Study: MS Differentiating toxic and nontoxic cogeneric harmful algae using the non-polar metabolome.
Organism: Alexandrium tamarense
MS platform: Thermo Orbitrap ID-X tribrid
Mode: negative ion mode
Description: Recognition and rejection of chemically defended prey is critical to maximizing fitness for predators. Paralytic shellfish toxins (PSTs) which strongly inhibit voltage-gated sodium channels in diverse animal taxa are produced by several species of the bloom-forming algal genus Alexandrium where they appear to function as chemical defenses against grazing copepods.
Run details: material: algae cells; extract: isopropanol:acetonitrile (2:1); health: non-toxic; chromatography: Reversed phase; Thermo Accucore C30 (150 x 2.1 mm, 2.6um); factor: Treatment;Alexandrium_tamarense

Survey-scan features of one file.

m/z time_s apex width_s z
432.865 611 7.4e4 44 -
356.998 612 7.0e4 18 -
657.074 622 8.7e4 47 -
356.998 623 8.3e4 9 -
704.815 632 1.4e5 87 -
647.051 633 8.3e4 168 -
659.071 633 9.6e4 101 -
597.079 635 8.3e4 70 -
238.932 639 1.1e5 75 -
444.891 641 1.0e5 94 -
609.098 642 9.2e4 52 -
645.056 642 8.1e4 60 -
173.435 643 8.7e4 30 -
580.865 645 1.2e5 82 -
643.059 645 8.7e4 65 -
356.998 646 7.4e4 3 -
376.903 647 7.9e4 86 -
629.043 647 7.4e4 58 -
500.853 658 9.5e4 68 -
636.827 659 1.3e5 94 -
638.824 659 9.6e4 8 -
611.095 659 9.5e4 17 -
840.790 659 1.0e5 36 -
661.068 659 7.9e4 134 -
173.436 660 7.1e4 4 -
568.839 661 1.2e5 93 -
306.919 662 1.7e5 105 -
625.110 664 9.4e4 101 -
510.882 664 3.3e5 101 -
623.113 665 8.2e4 46 -
173.435 672 7.5e4 9 -
595.082 675 9.4e4 6 -
706.812 677 9.4e4 87 -
673.087 677 9.0e4 28 -
714.844 677 3.2e5 94 -
774.799 677 8.2e4 37 -
772.802 681 1.4e5 69 -
512.879 682 1.1e5 93 -
648.853 686 1.1e5 74 -
852.816 686 7.3e4 44 -
716.841 687 1.2e5 86 -
782.831 687 2.8e5 87 -
639.126 687 7.0e4 34 -
578.868 688 3.7e5 96 -
646.856 688 3.6e5 89 -
842.787 688 7.5e4 39 -
570.836 688 7.9e4 91 -
631.040 689 8.7e4 107 -
976.765 690 8.4e4 22 -
908.778 691 7.8e4 75 -
374.906 692 1.9e5 105 -
910.775 693 7.4e4 16 -
442.894 697 3.2e5 102 -
784.828 699 1.1e5 32 -
850.819 701 2.3e5 75 -
298.996 702 9.3e4 9 -
419.032 702 8.9e4 16 -
569.022 702 8.6e4 10 -
629.024 702 8.5e4 6 -
497.025 702 8.3e4 12 -
679.057 702 7.7e4 8 -
401.004 702 7.2e4 4 -
368.999 702 7.1e4 29 -
918.806 702 1.8e5 58 1
986.794 702 1.5e5 16 -
341.004 702 1.4e5 10 -
405.017 702 1.3e5 12 -
821.840 702 1.2e5 6 -
1122.769 702 1.0e5 6 -
519.027 702 9.2e4 9 -
1054.781 702 8.0e4 15 -
465.018 702 7.7e4 11 -
194.989 702 7.3e4 9 -
589.901 703 1.6e5 8 1
291.008 703 1.4e5 11 -
204.989 703 1.3e5 11 -
355.019 703 1.2e5 13 -
487.020 703 1.2e5 10 -
323.013 703 1.2e5 13 -
273.017 703 1.1e5 9 -
787.846 703 1.1e5 7 -
173.435 703 9.6e4 14 -
651.871 703 9.1e4 5 -
220.984 703 8.7e4 9 -
418.996 703 8.5e4 13 -
295.001 703 8.3e4 16 -
451.039 703 8.0e4 12 -
338.988 703 7.7e4 9 -
501.036 703 7.6e4 11 -
725.043 703 7.1e4 11 -
783.026 703 7.0e4 7 -
719.858 703 9.5e4 8 -
685.864 703 7.9e4 7 -
1059.796 703 7.6e4 6 -
753.852 704 1.1e5 7 -
226.995 704 1.0e5 7 -
923.821 704 9.1e4 7 -
205.053 704 7.7e4 4 -
889.827 704 7.4e4 8 1
808.834 704 7.3e4 9 -
826.854 704 2.4e5 5 1
962.829 704 1.8e5 5 -
423.007 704 1.4e5 12 -
1336.761 704 1.1e5 6 -
387.026 704 1.1e5 9 -
725.374 704 1.0e5 7 -
827.356 704 8.7e4 6 -
740.846 704 7.6e4 11 -
991.809 704 7.5e4 6 -
233.005 704 7.4e4 75 -
1093.790 704 7.3e4 4 -
895.343 704 7.3e4 5 -
1064.810 705 3.1e5 7 1
758.866 705 2.7e5 6 -
894.841 705 2.0e5 5 -
1030.817 705 1.9e5 4 -
1098.804 705 1.6e5 4 -
1166.792 705 1.3e5 4 -
1025.802 705 1.2e5 4 -
1302.767 705 1.1e5 5 -
1268.773 705 1.1e5 5 1
759.368 705 9.8e4 6 -
855.833 705 9.5e4 7 -
997.324 705 8.7e4 3 2
536.885 705 8.2e4 10 -
1438.741 705 8.0e4 3 -
690.879 705 2.6e5 6 -
1132.798 705 2.6e5 7 -
1200.785 705 1.8e5 6 -
1234.779 705 1.0e5 4 -
793.362 705 9.3e4 4 -
672.859 705 8.6e4 8 -
622.891 705 8.5e4 8 -
868.835 705 8.4e4 3 -
929.337 705 8.3e4 5 -
483.009 705 7.1e4 11 -
180.973 706 2.9e5 9 -
861.350 706 7.6e4 5 -
194.989 707 9.2e4 5 -
604.871 707 7.3e4 11 -
305.023 708 7.4e4 16 -
1011.571 708 1.6e5 4 -
226.995 708 7.6e4 7 -
209.004 709 7.7e4 13 -
798.816 710 1.0e5 3 -
662.841 710 1.0e5 3 -
594.854 710 1.0e5 4 -
730.829 710 9.2e4 3 -
526.868 710 9.0e4 4 -
390.892 710 7.8e4 6 -
934.791 710 7.1e4 3 -
458.880 711 1.1e5 4 -
254.917 711 9.7e4 7 -
322.904 711 7.0e4 6 -
953.529 711 7.2e4 6 -
813.479 712 1.6e5 3 -
1011.571 712 1.5e5 3 1
159.975 712 8.6e4 8 -
231.932 713 3.8e5 2 -
811.464 713 3.4e5 3 1
765.483 713 3.0e5 3 1
158.978 713 2.4e5 2 1
814.483 713 2.3e5 2 1
190.928 713 2.2e5 2 -
816.563 713 1.7e5 4 1
534.366 713 1.4e5 2 1
1003.564 713 1.3e5 6 1
879.452 713 1.1e5 4 -
881.467 713 9.6e4 3 1
916.595 713 8.7e4 3 1
299.919 713 6.9e4 3 -
